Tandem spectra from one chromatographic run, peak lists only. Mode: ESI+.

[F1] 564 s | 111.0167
{"mzs": [97.9513], "intensities": [100]}

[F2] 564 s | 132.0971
{"mzs": [86.0938,112.0163,115.9612,116.9584,132.1003], "intensities": [30,17,37,4,100]}

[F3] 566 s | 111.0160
{"mzs": [107.0131], "intensities": [100]}

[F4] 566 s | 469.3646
{"mzs": [80.9436,140.0676,207.2295,210.8337,223.1279,239.0831,261.0872,268.0700,301.1773,326.9163,330.9064,339.2612,374.7636,385.0033,428.9803], "intensities": [63,58,63,16,65,68,100,61,78,65,65,10,51,34,58]}

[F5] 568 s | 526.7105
{"mzs": [132.9885,138.9020,187.0543,190.9025,205.0814,208.9120,209.9342,214.8332,239.1071,264.9661,301.2162,339.8754,357.1127,358.1082,358.9266,359.8201,387.3286,389.1740,445.9121,459.0445,482.8088,523.5945], "intensities": [10,15,13,100,16,39,15,15,11,11,5,11,11,13,11,10,10,8,17,7,3,8]}

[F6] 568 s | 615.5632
{"mzs": [89.8999,132.9849,183.0282,186.8835,190.9058,229.9452,238.8506,303.1471,346.3231,469.3252,476.9354,505.9030,568.8851,594.1566,598.7748,612.1767,613.5048], "intensities": [23,96,75,46,100,92,62,32,23,82,46,23,73,41,45,62,91]}

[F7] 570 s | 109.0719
{"mzs": [109.0735], "intensities": [100]}

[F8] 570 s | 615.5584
{"mzs": [99.0772,157.1220,158.9601,173.0765,175.1300,204.1538,213.1164,233.1713,262.9692,280.9661,281.0794,281.8437,391.2519,444.9813,447.2337,449.0507,467.1733,480.3046,481.2513,570.6856,591.2253,611.3323], "intensities": [100,78,71,62,99,76,77,70,55,59,68,67,69,59,80,87,64,79,100,81,48,46]}

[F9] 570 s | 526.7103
{"mzs": [158.9650,190.0078,190.8988,208.9122,222.9724,244.8424,255.2288,274.8466,332.8112,361.0429,393.2977,394.3059,491.0897,507.5041,511.2852,524.9888], "intensities": [12,9,100,17,5,14,16,4,16,16,13,19,14,16,38,12]}

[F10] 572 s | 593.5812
{"mzs": [123.0476,149.0872,154.0842,254.1418,257.0765,257.1505,282.2709,309.3255,310.3095,311.0523,311.3140,327.3385,328.3489,328.7673,338.7801,429.7418,453.1963,469.0860,479.1091,567.8483,573.0355,575.5728], "intensities": [14,8,9,8,7,9,5,11,100,3,25,41,16,3,5,8,5,6,5,6,3,7]}

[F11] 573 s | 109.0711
{"mzs": [108.0867,108.5185,109.0748], "intensities": [23,20,100]}

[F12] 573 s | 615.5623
{"mzs": [90.9714,132.9964,189.9006,197.1169,208.8867,233.1831,276.8752,276.9734,291.2115,310.3079,332.8396,380.9440,433.3154,445.2713,447.2754,448.8414,497.0852,547.4147,549.9907,567.8751,595.8962,613.5508], "intensities": [50,94,54,77,79,61,50,57,70,84,51,46,56,58,100,65,47,47,57,53,85,70]}

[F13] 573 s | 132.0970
{"mzs": [86.0964,109.0197,115.9651], "intensities": [59,100,86]}

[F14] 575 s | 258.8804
{"mzs": [90.9767,215.1069,215.1559,257.1377], "intensities": [100,19,25,34]}

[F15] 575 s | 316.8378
{"mzs": [80.9455,98.9777,107.9652,135.0033,202.0957,291.9896,315.1797], "intensities": [26,37,44,19,27,27,100]}

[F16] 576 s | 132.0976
{"mzs": [86.0948,108.5133,117.5205,118.9637,132.1010], "intensities": [100,25,34,20,100]}

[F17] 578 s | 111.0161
{"mzs": [110.0129,110.0689,111.0656,111.0912], "intensities": [17,100,41,41]}

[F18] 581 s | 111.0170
{"mzs": [108.5174], "intensities": [100]}

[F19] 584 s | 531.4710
{"mzs": [142.9431,175.0883,192.8943,208.8950,226.9471,251.1297,278.9476,290.8510,311.1133,324.1443,328.9916,365.0023,377.8997,398.8421,404.9757,415.2862,440.8654,486.1706,488.1003,492.9871,529.4412], "intensities": [100,68,79,70,70,59,50,42,37,44,49,58,66,35,55,96,49,26,20,70,57]}

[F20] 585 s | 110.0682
{"mzs": [88.0004,99.5099,108.5142,110.0711], "intensities": [30,45,24,100]}

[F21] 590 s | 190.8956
{"mzs": [91.0518,149.0784], "intensities": [100,100]}

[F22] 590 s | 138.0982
{"mzs": [135.0917,138.0999], "intensities": [11,100]}

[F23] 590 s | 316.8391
{"mzs": [80.9461,148.9332,163.9071,190.9076,200.8855,254.1923,315.1848,315.2411], "intensities": [100,33,23,40,33,34,64,33]}

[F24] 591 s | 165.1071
{"mzs": [107.0602,124.0859,125.0895], "intensities": [66,100,97]}

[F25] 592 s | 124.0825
{"mzs": [105.9541,124.0863], "intensities": [1,100]}

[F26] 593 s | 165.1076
{"mzs": [107.0563,124.0804,148.0857,149.0842], "intensities": [100,76,98,98]}

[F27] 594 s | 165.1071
{"mzs": [83.0571,85.0225,124.0845,125.0807,131.0852,134.9636,138.0992,140.8824,148.0778,165.1105], "intensities": [10,6,12,12,7,6,12,2,4,100]}

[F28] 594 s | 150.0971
{"mzs": [116.9716,132.9628], "intensities": [90,100]}

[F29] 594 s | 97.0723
{"mzs": [89.3085], "intensities": [100]}

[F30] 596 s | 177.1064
{"mzs": [90.9775,112.9280,124.0962,136.0506,138.0934,150.0988,158.0879,161.1057], "intensities": [85,100,57,35,100,76,50,87]}

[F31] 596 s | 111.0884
{"mzs": [110.0708,111.0622,111.0906,111.1374], "intensities": [32,3,100,4]}

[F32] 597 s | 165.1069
{"mzs": [83.0600,107.0575,109.0744,121.0871,124.0871,125.0811,147.0901,148.0855,149.0843], "intensities": [58,42,49,54,41,75,62,62,100]}

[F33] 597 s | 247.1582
{"mzs": [124.0861,124.8551,131.0861,148.0607,148.0909,162.0982,189.1331,201.9263,202.1101,202.1247,206.1379,217.9399,219.1267], "intensities": [100,4,3,3,5,6,4,2,3,2,12,5,4]}

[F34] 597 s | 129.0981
{"mzs": [128.1034,129.1013], "intensities": [19,100]}

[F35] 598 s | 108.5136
{"mzs": [74.9388,77.9982,78.9970,79.0155,86.0045,87.0036,88.0057,88.0177,89.9464,96.0056,98.0109,98.9624,100.0064,100.9590,107.0096], "intensities": [13,11,12,30,22,43,12,10,8,12,100,14,11,7,11]}

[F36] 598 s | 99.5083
{"mzs": [74.9386,79.0151,84.9409,87.0018,88.0022,88.0213,90.9388,92.9496,94.9392,97.0083,97.0272], "intensities": [12,33,12,50,22,96,10,11,18,93,100]}

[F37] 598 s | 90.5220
{"mzs": [79.0170,88.0235], "intensities": [56,100]}

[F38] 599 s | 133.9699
{"mzs": [74.9389,84.9452,92.9017,92.9483,114.9104,114.9607,115.9639,116.0021,116.9587,117.9611,124.0051,128.9601,133.9735], "intensities": [3,5,4,5,2,7,43,4,6,3,5,3,100]}

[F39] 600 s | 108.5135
{"mzs": [77.9973,86.0064,87.0028,90.9466,96.0080,98.0134,106.0133], "intensities": [6,14,100,67,79,25,26]}

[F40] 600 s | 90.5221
{"mzs": [79.0173,83.0893,88.0237,89.0080], "intensities": [83,17,100,16]}

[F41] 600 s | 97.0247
{"mzs": [86.0072,87.0021,95.0132], "intensities": [52,100,49]}

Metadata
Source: Homo sapiens
Acquired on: maXis
Clinical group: healthy
Extract: ethanol-water 1:1
Method: C18 reverse phase, ESI positive, maXis
Material: facial skin swab
Dataset: Shiseido skin samples
